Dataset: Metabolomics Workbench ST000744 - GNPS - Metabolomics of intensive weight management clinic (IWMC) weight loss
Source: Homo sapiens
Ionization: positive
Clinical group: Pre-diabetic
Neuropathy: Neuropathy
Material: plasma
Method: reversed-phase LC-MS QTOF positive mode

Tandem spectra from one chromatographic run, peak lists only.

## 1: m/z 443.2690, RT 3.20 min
323.2266 1000; 309.2112 422; 383.2476 309

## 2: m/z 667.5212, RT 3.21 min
667.5206 1000; 607.5003 207; 323.2254 185; 309.2093 173; 383.2480 45

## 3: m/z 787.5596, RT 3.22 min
787.5614 1000; 443.2689 591; 727.5413 312; 309.2096 140; 667.5202 103; 443.3459 82; 635.4838 51; 383.2539 47; 653.4854 40; 401.2588 35; 653.5151 30; 727.4634 28; 503.1967 24

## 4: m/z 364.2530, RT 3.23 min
323.2260 1000; 329.2958 713; 347.3072 484; 255.2580 78; 341.2294 49

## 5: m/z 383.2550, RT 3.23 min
323.2256 1000; 383.2522 509; 301.1403 113

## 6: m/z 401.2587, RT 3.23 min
323.2219 1000; 341.0970 585; 366.3106 298; 383.3400 198; 383.2838 178; 343.3140 150; 59.0639 147; 187.0247 110; 384.3161 79; 383.2522 76; 341.0094 75; 145.0931 73; 401.2608 61

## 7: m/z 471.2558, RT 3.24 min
471.2575 1000; 436.3871 267; 413.2676 231; 328.2938 132; 454.3932 113; 454.3076 82; 418.3773 73; 436.3008 73; 329.2354 63; 411.2650 57; 435.3978 44; 351.3068 39; 301.1523 30; 408.4033 28; 408.3834 27; 59.0604 25; 418.3999 21; 390.3928 21; 209.0771 15; 113.0616 11

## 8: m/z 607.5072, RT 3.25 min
301.1409 1000; 329.2429 643; 323.2266 348; 431.3832 90; 547.2362 45

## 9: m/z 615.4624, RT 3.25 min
615.4576 1000; 580.5013 161; 598.5131 156; 562.4865 65; 317.2715 61; 281.2491 60; 282.2452 54; 318.2712 52; 300.2612 25; 299.2564 23; 597.4054 22; 420.3571 20; 438.3919 17; 264.2406 16; 263.2377 13; 246.2304 13; 361.2318 12; 125.0938 11; 335.2164 11; 245.2269 10; 402.3386 9; 544.4799 8

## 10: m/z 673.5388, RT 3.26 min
673.5358 1000; 329.2437 807; 613.5027 238; 367.2858 129; 613.4301 67; 631.5036 50; 613.4069 42

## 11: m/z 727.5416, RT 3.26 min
667.5193 1000; 443.2693 197; 607.4928 141; 309.2103 141; 323.2281 104; 727.5377 84; 383.2435 69; 607.5154 45

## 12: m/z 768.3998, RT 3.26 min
768.3999 1000; 395.2972 440; 571.3193 271; 589.3420 167; 413.3071 167; 571.3452 141; 708.4575 92; 553.2963 61; 589.3145 59; 371.3022 49; 367.3019 43; 413.2815 35; 377.3051 34; 708.5447 31; 223.1420 30; 639.4411 29; 131.0490 28; 751.4279 24; 706.4218 23; 393.2942 23; 507.3234 19

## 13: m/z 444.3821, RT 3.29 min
444.3810 1000; 59.0625 330; 324.2312 80; 427.3875 40; 323.2298 38; 409.3642 29; 391.3591 25; 345.2816 23; 185.1222 21; 384.2511 19; 381.3637 19; 363.3461 18; 310.2146 17; 384.2425 13

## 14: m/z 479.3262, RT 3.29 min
479.3237 1000; 88.1116 620; 59.0615 253; 89.1152 180; 461.3898 31; 443.3444 30; 413.2599 29; 88.0777 26

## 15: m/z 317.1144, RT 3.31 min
317.1149 1000; 256.9645 151; 281.2485 71; 300.1850 48; 196.9518 22; 263.2440 21; 282.2438 18; 245.2208 18; 300.2772 18; 119.0829 13; 196.9147 12; 300.2523 12; 276.1267 11; 57.0750 10; 180.1123 9; 175.1519 9; 105.0674 9; 154.9293 9; 147.1125 8; 141.1214 8; 98.9717 8; 282.2584 8

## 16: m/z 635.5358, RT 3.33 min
635.5378 1000; 59.0626 84; 355.2147 41; 599.4226 26; 575.4096 18; 633.4765 15; 575.3020 15; 373.2415 13; 337.2094 11; 276.0904 10; 618.4253 9; 617.4739 8; 357.1706 7; 357.2066 7; 356.2496 6; 600.3128 6; 591.3002 6; 575.8109 5; 273.2495 5

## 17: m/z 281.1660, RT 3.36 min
151.0278 1000; 150.0257 671; 149.0221 554; 281.1655 246; 207.0903 180; 206.0865 71; 122.0301 51; 205.0868 50; 121.0287 45; 123.0343 41

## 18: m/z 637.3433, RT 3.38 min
581.2771 1000; 353.1869 453; 525.2192 232; 393.0907 108; 628.9577 89; 525.1941 84; 165.0300 77; 297.1214 66; 337.0208 56; 469.1430 50

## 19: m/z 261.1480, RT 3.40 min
98.9758 1000; 141.0046 313; 201.0667 291; 109.1011 230; 158.9997 222; 159.0371 185; 220.0915 174; 160.0337 148; 140.0044 134; 200.0483 124; 99.9810 88

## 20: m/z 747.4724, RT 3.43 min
618.3215 1000; 747.4783 619; 674.3782 379; 562.2563 365; 506.1909 343; 730.4472 215; 276.0954 168; 600.3060 126; 382.1386 111; 438.2043 99; 544.2364 98; 294.1067 49; 177.0921 46

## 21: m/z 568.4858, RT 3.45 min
533.4577 1000; 568.4810 992; 551.4647 639; 515.4448 342; 497.4335 208; 279.2355 152; 487.4517 113; 497.4474 67; 265.2155 62; 389.3332 53

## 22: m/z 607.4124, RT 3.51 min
607.4166 1000; 165.0904 74; 59.0616 51; 429.3709 42; 217.1044 22; 589.4708 22; 413.2691 21; 572.4747 17; 487.2542 12; 414.2769 11; 329.1657 10; 547.2421 8

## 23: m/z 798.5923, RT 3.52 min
391.2832 1000; 798.5852 251; 149.0221 150; 279.1576 81; 167.0331 46

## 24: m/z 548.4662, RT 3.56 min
531.2767 1000; 548.4604 522; 531.4428 328; 119.0851 213; 397.2022 107; 251.2000 88; 279.2308 87; 513.4285 63; 133.0638 53; 489.2531 42; 411.1842 41

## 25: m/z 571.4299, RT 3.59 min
571.4278 1000; 562.9169 225; 413.2707 40; 133.0853 40; 177.1118 34; 89.0598 33; 563.4210 25; 221.1390 21; 436.7737 19; 341.3421 15; 518.4677 14; 428.2579 12; 554.4908 11; 490.4741 11; 500.4516 11; 536.4698 11

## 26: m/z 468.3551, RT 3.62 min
468.3595 1000; 283.1737 110; 451.4378 80; 433.3928 75; 451.3715 55; 415.3842 53; 405.3752 49; 408.2765 40; 451.3993 35; 433.4093 34; 186.0682 27; 133.0910 15; 451.3359 14; 450.3589 14; 422.3995 13; 89.0611 12; 71.0886 11; 59.0653 10; 88.1131 9; 133.1051 8

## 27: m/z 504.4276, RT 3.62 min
428.3660 1000; 446.3745 631; 504.4257 537; 469.3598 128; 391.2827 113; 149.0217 56; 59.0613 46; 469.3283 41

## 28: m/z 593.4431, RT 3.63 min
593.4451 1000; 533.3386 88; 279.2355 68; 584.9130 55; 133.0849 48; 584.9548 39; 584.9383 38; 177.1092 35; 353.2104 35; 575.4578 28; 575.4917 28; 585.4284 25; 221.1356 24; 576.4706 22; 558.4907 22; 355.0789 22; 576.4530 17; 297.2350 16; 277.2283 15; 449.7585 15; 117.0909 12; 89.0609 12

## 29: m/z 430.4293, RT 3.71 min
395.3883 1000; 377.3767 353; 430.4298 161; 359.3699 89; 413.3586 79; 237.2167 49; 255.2319 45; 339.3297 44; 241.2147 41

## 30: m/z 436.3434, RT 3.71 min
436.3448 1000; 377.1273 261; 419.3751 203; 391.2852 199; 149.0208 173; 261.0463 65; 419.3447 55; 419.3062 55; 195.1224 42; 235.0751 41; 217.0625 30; 419.3630 28; 419.2166 27; 395.0798 27; 167.0327 17; 133.0884 15
